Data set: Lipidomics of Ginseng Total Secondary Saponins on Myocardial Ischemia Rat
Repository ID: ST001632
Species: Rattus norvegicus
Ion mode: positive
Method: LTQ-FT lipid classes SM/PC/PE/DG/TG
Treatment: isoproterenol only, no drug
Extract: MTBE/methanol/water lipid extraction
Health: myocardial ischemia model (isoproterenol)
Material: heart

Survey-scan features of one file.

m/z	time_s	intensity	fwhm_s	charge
814.576	791	2.6e4	6	-
799.668	792	4.0e5	5	1
688.587	792	8.9e4	4	-
792.550	793	1.8e4	8	-
662.571	794	1.4e6	5	1
683.500	794	1.9e5	5	1
667.526	794	1.7e5	5	1
793.598	794	3.4e4	7	-
790.631	795	1.7e5	5	1
946.718	796	5.7e4	5	-
892.679	797	7.3e4	5	1
866.663	797	4.7e4	5	-
816.647	798	2.1e5	6	1
813.683	799	2.5e6	5	1
638.571	799	1.5e5	5	1
835.666	799	9.9e4	7	1
842.662	799	8.1e4	6	1
406.842	799	6.6e4	5	2
814.723	799	1.6e4	5	-
787.667	800	2.0e6	5	1
868.679	801	1.0e5	5	1
809.650	801	7.4e4	5	1
839.698	801	4.5e4	5	-
851.639	801	3.3e4	5	-
594.581	802	9.1e4	5	1
646.613	804	1.6e5	6	1
628.602	804	3.2e4	5	-
774.600	804	2.3e4	6	-
620.597	805	8.6e4	5	1
648.592	805	3.3e4	3	-
810.624	805	1.2e4	16	-
880.678	806	2.1e4	4	-
690.602	807	5.4e4	4	-
789.684	807	3.7e4	4	-
815.702	807	3.2e4	5	-
792.552	809	1.3e4	13	-
400.842	810	3.4e4	5	-
856.678	810	2.3e4	5	-
801.683	811	1.1e6	6	1
823.665	811	1.0e5	6	1
827.699	811	7.7e4	8	1
834.600	812	8.7e3	5	-
620.561	813	7.0e4	5	-
744.592	814	4.9e5	4	1
634.613	814	9.1e4	6	1
727.565	814	7.8e4	4	1
765.521	814	6.7e4	5	-
894.693	814	3.8e4	6	1
750.551	814	3.1e4	5	-
814.577	814	2.9e4	7	-
818.662	814	2.6e4	5	-
656.594	814	2.3e4	4	-
845.683	814	2.1e4	6	-
974.750	815	7.3e4	6	1
616.602	815	1.7e4	5	-
744.550	816	1.1e4	6	-
870.694	820	5.7e4	6	1
841.715	820	4.4e4	5	1
815.699	821	1.8e6	7	1
837.681	821	1.6e5	6	1
407.850	821	5.6e4	5	2
853.655	821	4.3e4	5	-
816.762	822	7.8e3	8	-
815.632	823	1.4e4	6	-
622.613	824	1.5e5	5	1
630.618	824	5.3e4	8	-
670.610	824	5.2e4	7	1
648.628	825	2.6e5	7	1
845.684	826	2.5e4	6	-
686.584	826	1.9e4	4	-
847.619	827	3.0e4	6	-
829.715	831	1.6e5	7	1
622.576	831	1.5e5	4	1
643.506	831	7.7e4	4	1
793.599	831	3.5e4	4	-
627.532	831	3.3e4	5	-
851.697	831	1.9e4	7	-
636.628	834	1.5e5	5	1
618.618	834	4.6e4	4	1
658.610	834	3.5e4	5	1
809.621	834	3.0e4	16	-
662.643	835	2.7e4	5	1
696.537	835	2.2e4	15	-
846.694	837	1.7e4	7	-
872.709	837	1.7e4	7	-
782.568	837	1.2e4	11	-
814.577	845	9.0e4	10	1
927.661	845	1.9e4	7	-
650.644	846	2.0e5	6	1
863.665	846	9.7e4	8	1
840.686	846	8.5e4	5	1
701.493	846	6.7e4	28	1
812.653	847	5.7e6	6	1
795.628	847	5.1e5	6	1
833.583	847	2.4e5	9	1
817.610	847	2.2e5	7	1
406.327	847	1.6e5	5	2
813.733	847	2.9e4	5	-
813.745	847	2.1e4	7	-
813.682	847	2.0e4	6	-
